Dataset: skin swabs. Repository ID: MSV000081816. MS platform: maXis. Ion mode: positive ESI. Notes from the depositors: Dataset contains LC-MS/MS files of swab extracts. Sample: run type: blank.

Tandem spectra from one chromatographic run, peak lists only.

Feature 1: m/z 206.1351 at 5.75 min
76.073 100
80.945 86
95.046 135
145.927 89
170.115 452
206.137 999

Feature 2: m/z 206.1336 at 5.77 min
95.045 568
170.115 999
171.119 555
188.123 875

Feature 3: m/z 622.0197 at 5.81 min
228.919 71
266.926 74
269.926 62
292.915 69
353.962 65
394.964 115
405.759 63
415.952 65
476.779 70
514.948 69
565.928 61
576.026 71
578.754 66
622.029 999

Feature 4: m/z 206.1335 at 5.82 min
118.952 113
149.962 55
170.111 68
177.985 57
188.136 144
189.130 111
206.134 999

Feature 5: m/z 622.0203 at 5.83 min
210.920 53
244.932 59
251.922 85
268.918 57
311.955 56
413.972 81
415.839 41
477.139 51
540.004 124
545.941 40
555.455 66
620.112 50
620.308 41
622.029 999

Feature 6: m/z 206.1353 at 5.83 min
76.074 70
102.050 96
125.985 76
167.117 70
170.114 170
181.974 61
206.137 999

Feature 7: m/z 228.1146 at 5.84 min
132.886 226
228.118 999

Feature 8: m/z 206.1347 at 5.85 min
102.052 84
170.098 84
170.119 77
188.130 72
189.127 140
206.135 999

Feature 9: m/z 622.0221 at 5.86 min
226.899 80
229.954 90
249.957 65
269.941 73
289.936 161
290.910 67
308.937 96
419.022 73
476.019 127
477.988 97
519.681 72
540.022 73
558.008 89
622.031 999

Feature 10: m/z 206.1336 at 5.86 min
170.116 101
188.127 74
206.137 999

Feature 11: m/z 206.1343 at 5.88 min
144.137 107
170.115 67
188.128 166
189.129 75
206.135 999

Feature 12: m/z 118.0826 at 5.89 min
88.073 120
118.086 999

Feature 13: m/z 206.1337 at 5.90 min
76.076 132
95.051 132
123.087 86
128.946 95
166.952 90
170.116 140
188.127 83
206.137 999

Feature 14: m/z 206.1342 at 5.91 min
102.051 132
124.069 132
151.112 140
158.119 78
179.129 132
206.137 999

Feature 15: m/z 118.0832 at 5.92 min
86.942 118
118.085 999

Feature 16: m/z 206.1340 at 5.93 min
102.052 177
165.930 70
170.129 141
178.128 131
188.127 180
206.138 999

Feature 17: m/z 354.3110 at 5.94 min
228.112 692
229.900 204
288.058 999
297.907 329
317.009 760
320.042 942
331.300 851
347.181 692

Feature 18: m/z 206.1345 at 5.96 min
158.118 925
161.077 666
164.120 620
170.118 703
188.888 102
190.035 999

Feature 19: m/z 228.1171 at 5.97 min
101.945 128
103.072 82
112.053 81
118.949 98
171.140 67
173.216 36
206.830 81
206.975 130
228.118 999

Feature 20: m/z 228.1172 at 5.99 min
153.130 165
178.071 72
186.969 109
191.175 129
204.945 27
209.946 75
228.118 999

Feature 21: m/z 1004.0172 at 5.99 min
137.064 86
185.114 101
233.129 128
383.915 90
618.338 66
688.858 43
943.994 999
944.972 148
945.037 63

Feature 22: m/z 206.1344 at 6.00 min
76.076 195
80.947 294
102.052 252
151.116 224
166.097 216
170.114 250
206.138 999

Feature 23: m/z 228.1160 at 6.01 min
80.947 204
99.079 169
186.882 92
188.978 97
192.186 64
193.189 55
228.120 999

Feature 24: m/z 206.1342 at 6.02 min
104.046 98
171.116 41
188.125 86
206.136 999

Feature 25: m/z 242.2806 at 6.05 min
99.114 142
201.184 105
205.036 161
242.284 999

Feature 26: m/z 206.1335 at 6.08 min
125.982 166
170.114 519
189.137 221
203.000 105
206.136 999

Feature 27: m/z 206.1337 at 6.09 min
80.942 53
102.052 75
126.097 60
188.129 62
189.126 85
206.137 999

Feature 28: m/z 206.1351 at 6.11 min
76.073 154
145.922 62
170.115 89
188.125 270
206.136 999

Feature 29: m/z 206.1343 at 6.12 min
76.072 999
102.039 241
102.054 887
148.087 620
188.126 973

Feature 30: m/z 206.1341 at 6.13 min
76.073 67
152.103 148
170.116 173
188.126 100
206.136 999

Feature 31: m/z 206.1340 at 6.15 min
76.073 196
170.113 128
177.104 117
206.136 999

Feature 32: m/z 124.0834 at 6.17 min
124.084 999
124.125 137
124.541 41

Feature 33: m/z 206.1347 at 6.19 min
84.040 88
90.973 246
115.075 350
123.065 426
188.124 999

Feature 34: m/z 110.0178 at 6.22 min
89.505 343
98.009 207
98.511 999
110.020 146

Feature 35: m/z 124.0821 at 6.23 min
122.968 232
124.033 290
124.047 184
124.083 999

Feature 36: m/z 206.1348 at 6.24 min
170.121 127
188.115 89
188.131 91
206.137 999

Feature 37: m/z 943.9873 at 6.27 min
323.175 815
334.017 526
527.918 999
535.898 644
556.985 513
566.060 710
623.062 657
663.566 631
681.052 762
688.854 539
754.195 880
843.801 591
862.012 565
883.778 907

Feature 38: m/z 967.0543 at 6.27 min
228.116 129
323.896 102
383.812 95
434.124 100
451.940 91
452.015 88
656.982 83
790.681 115
790.974 90
835.993 139
922.012 999
923.011 105
923.046 97
923.135 90

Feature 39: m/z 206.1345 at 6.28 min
102.050 77
103.078 100
152.103 109
163.921 73
188.124 270
206.137 999

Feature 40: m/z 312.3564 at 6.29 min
85.098 999
226.185 694
228.123 513
256.111 847
268.296 819

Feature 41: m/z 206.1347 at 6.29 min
76.074 114
124.079 75
147.978 94
152.940 74
170.120 157
184.974 106
188.128 151
204.105 45
206.137 999

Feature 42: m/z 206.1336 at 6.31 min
102.048 110
128.951 72
172.926 19
206.138 999

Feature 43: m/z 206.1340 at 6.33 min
76.074 999
158.103 500
162.115 563

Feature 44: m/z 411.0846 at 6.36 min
80.948 885
207.069 586
214.244 827
237.104 563
242.281 885
281.801 425
290.948 494
297.993 758
355.267 793
375.283 999
389.906 885
395.218 609
395.312 563
404.327 528

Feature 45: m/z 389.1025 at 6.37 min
149.040 287
167.061 333
191.066 306
207.044 153
208.040 291
223.067 773
224.067 180
225.042 999
281.049 230
285.008 142
298.089 264
299.061 283
345.003 234
355.067 230

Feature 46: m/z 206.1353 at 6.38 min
97.101 114
124.083 105
125.984 110
186.954 71
206.138 999

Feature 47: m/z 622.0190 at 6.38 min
226.912 494
231.063 382
271.923 413
328.197 419
331.950 999
351.972 469
387.168 388
393.972 722
476.018 426
477.993 494
540.003 642
601.005 407
602.017 419
603.800 432

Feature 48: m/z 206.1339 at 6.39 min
76.073 45
125.988 112
165.106 131
175.113 121
177.079 53
177.951 86
206.138 999

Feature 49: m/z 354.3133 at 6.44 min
77.005 187
99.061 165
113.072 156
117.069 180
207.820 156
228.118 437
285.250 134
303.270 196
314.292 210
318.016 155
331.298 540
332.297 203
350.879 132
354.318 999

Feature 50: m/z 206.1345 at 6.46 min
102.052 128
170.119 100
178.120 101
188.127 155
206.136 999

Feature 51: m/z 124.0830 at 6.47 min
104.031 154
113.972 44
115.955 110
124.085 999

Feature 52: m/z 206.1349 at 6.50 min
76.073 151
102.054 91
170.114 90
176.972 113
188.123 190
203.135 106
206.138 999

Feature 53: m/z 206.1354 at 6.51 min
125.992 219
170.117 92
178.079 111
206.137 999

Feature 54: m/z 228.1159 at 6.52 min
97.061 849
121.102 881
170.080 709
186.962 999
193.162 902

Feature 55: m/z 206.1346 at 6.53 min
76.072 133
95.050 106
103.054 142
206.138 999

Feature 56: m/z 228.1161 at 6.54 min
95.083 127
186.015 112
186.948 73
187.953 70
195.205 42
205.098 108
228.117 999

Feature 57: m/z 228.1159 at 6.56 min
114.968 141
135.117 172
167.100 41
191.186 167
228.116 999

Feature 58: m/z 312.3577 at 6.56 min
108.078 170
265.859 151
267.174 130
269.864 122
271.120 201
312.362 999

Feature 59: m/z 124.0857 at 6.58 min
107.071 161
113.963 159
124.084 999

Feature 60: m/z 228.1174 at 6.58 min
90.974 276
162.975 244
163.940 155
186.952 143
200.979 116
205.007 179
212.126 114
228.120 999
